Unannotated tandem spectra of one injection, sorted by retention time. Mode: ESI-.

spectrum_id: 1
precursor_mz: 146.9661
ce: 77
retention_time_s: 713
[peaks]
[61.9885, 100], [45.9936, 4]

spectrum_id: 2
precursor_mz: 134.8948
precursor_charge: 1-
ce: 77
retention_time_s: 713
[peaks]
[134.8950, 100], [99.9260, 12]

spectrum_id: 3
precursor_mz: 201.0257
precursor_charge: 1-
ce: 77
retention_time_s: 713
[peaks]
[201.0254, 7], [157.0358, 8], [94.9583, 4], [59.0139, 100]

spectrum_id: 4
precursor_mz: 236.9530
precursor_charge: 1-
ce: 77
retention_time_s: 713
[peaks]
[142.7092, 7], [139.0017, 15], [116.9287, 100], [111.5301, 6], [111.5202, 7],
[99.9261, 45], [59.1759, 7]

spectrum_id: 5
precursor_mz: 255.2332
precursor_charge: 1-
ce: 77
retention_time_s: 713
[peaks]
[255.2332, 100], [92.0003, 4]

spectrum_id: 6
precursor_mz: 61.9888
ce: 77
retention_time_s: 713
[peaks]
[61.9885, 100], [45.9935, 7]

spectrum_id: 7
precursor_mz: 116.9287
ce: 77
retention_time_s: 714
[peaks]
[116.9288, 3], [99.0090, 10], [73.0296, 100]

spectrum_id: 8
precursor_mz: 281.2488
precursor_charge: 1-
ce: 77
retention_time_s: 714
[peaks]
[281.2495, 100], [55.5040, 11]

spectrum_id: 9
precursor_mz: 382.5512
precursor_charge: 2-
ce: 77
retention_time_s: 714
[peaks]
[546.4319, 95], [278.1411, 87], [263.0576, 100], [214.9836, 85], [165.9346, 88],
[95.1828, 88]

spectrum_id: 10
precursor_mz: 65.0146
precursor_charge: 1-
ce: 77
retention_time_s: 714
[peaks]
[65.0147, 100]

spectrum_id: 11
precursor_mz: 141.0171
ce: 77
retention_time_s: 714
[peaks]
[59.0140, 100]

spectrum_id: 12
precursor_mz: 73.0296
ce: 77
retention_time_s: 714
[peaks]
[73.0296, 100]

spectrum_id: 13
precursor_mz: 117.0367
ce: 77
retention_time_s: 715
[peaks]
[99.0089, 10], [73.0296, 100]

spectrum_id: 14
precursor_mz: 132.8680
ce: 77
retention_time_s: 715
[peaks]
[132.8683, 100], [115.0036, 16], [81.8359, 9], [55.2055, 8], [41.4384, 7]

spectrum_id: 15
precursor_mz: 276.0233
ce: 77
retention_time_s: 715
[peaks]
[227.0003, 85], [220.7618, 76], [168.9936, 100], [136.0450, 85], [100.0391, 84]

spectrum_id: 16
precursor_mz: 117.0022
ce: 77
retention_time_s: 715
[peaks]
[99.0089, 10], [73.0296, 100]

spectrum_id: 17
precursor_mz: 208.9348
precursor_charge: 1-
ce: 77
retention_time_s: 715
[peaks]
[140.0406, 86], [115.8456, 96], [90.0120, 100], [61.8987, 95]

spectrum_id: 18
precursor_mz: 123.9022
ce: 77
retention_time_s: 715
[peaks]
[123.9023, 100], [116.3960, 9], [95.1696, 8], [81.4382, 9]

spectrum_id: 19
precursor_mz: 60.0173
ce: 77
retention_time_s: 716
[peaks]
[60.0173, 100], [59.0140, 1]

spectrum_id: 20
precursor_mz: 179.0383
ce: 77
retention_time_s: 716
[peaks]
[161.1319, 100], [105.7187, 96], [88.5024, 85], [66.4254, 89], [55.8908, 92]

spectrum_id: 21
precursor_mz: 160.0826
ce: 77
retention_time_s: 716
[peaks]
[160.0820, 100], [141.7789, 62], [133.1890, 71], [119.7223, 71], [115.0891, 67],
[49.2010, 69], [43.3470, 62], [42.7130, 71], [40.1745, 64]

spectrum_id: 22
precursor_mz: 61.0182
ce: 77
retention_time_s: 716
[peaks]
[61.0182, 100]

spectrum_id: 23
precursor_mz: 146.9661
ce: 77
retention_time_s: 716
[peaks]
[61.9885, 100], [45.9935, 4]

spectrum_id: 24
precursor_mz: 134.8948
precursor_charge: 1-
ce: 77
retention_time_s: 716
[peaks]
[134.8949, 100], [99.9258, 11], [77.5245, 1], [57.5569, 1]

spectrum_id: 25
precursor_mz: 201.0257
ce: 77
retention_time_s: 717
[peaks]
[201.0267, 7], [157.0363, 6], [82.6042, 4], [59.0140, 100]

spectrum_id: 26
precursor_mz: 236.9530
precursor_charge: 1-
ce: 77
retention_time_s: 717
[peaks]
[139.0019, 25], [116.9287, 100], [99.9260, 36], [64.8869, 7]

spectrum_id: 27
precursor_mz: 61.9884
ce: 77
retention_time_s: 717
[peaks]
[61.9885, 100], [45.9935, 7]

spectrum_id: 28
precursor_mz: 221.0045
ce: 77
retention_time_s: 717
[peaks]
[139.0015, 100], [71.8912, 11]

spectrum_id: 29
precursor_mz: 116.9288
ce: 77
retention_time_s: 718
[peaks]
[99.0090, 10], [73.0297, 100]

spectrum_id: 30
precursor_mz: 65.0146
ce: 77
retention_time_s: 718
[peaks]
[65.0146, 100], [40.9119, 6]

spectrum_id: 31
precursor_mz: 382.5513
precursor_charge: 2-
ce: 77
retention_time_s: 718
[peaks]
[137.9203, 67], [123.1532, 72], [115.6308, 100], [82.7976, 67]

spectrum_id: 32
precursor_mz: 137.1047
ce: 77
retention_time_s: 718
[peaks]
[137.1043, 100], [113.1044, 11], [99.9260, 39], [94.9807, 12], [40.9257, 9]

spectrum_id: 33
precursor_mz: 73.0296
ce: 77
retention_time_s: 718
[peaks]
[73.0296, 100]

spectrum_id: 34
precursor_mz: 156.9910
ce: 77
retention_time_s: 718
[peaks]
[98.9768, 6], [59.0140, 100]

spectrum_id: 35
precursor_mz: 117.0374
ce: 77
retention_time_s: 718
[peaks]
[99.0090, 10], [73.0297, 100]

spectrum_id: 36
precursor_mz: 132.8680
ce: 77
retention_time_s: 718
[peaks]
[132.8681, 100], [115.0048, 12], [72.7421, 13], [60.4070, 10], [56.8291, 9],
[40.1838, 11]

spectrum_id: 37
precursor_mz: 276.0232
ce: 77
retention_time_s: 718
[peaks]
[196.9995, 64], [185.0249, 76], [171.0100, 93], [136.0440, 100]

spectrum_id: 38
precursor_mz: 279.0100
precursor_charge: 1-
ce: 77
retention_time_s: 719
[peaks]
[121.1151, 9], [117.0196, 100], [113.8631, 9], [73.0296, 20]

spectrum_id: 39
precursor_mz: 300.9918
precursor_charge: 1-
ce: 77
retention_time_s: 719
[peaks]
[300.9927, 70], [233.0050, 38], [217.0600, 14], [139.0015, 100], [91.9225, 18],
[63.0740, 16]

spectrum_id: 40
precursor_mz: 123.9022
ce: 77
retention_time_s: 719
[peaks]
[123.9024, 100], [117.6073, 11], [116.0375, 10], [105.6096, 9], [98.3403, 10],
[79.1171, 10], [77.5807, 10], [75.6254, 14], [69.9137, 10], [53.8200, 10],
[47.4578, 11]

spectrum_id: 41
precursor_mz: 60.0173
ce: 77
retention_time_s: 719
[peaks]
[60.0173, 100]

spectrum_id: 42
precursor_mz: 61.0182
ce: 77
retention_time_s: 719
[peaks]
[61.0182, 100]

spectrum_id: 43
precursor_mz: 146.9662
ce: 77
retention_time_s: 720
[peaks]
[61.9885, 100], [45.9935, 4]

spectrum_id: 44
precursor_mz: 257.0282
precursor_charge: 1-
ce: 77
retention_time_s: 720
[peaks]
[117.0195, 100], [99.0089, 4], [73.0296, 32], [72.9829, 3]

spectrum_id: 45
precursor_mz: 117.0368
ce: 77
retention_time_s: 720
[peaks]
[99.0090, 9], [73.0296, 100]

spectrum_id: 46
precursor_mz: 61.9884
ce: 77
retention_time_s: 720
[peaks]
[61.9885, 100], [45.9935, 6]

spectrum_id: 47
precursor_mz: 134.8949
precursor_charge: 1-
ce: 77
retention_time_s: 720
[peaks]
[134.8949, 100], [99.9259, 13], [67.9278, 1]

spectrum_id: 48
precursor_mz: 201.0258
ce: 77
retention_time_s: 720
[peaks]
[201.0257, 5], [183.8243, 5], [157.0362, 7], [59.0139, 100], [54.0602, 5]

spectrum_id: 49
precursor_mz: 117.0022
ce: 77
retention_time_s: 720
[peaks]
[99.0090, 10], [73.0296, 100]

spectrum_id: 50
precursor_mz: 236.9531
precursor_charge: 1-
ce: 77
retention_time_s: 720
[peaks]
[139.0022, 19], [129.9067, 8], [116.9287, 100], [99.9260, 41], [59.0138, 9]

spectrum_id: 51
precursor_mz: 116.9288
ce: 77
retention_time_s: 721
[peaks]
[99.0089, 10], [73.0296, 100]

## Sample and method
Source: Escherichia coli
Mass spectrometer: Thermo Orbitrap Exploris 240
Material: bacterial cell pellet
Time: 2 h
Dose: 4x MIC
Strain: clinical isolate
Dataset: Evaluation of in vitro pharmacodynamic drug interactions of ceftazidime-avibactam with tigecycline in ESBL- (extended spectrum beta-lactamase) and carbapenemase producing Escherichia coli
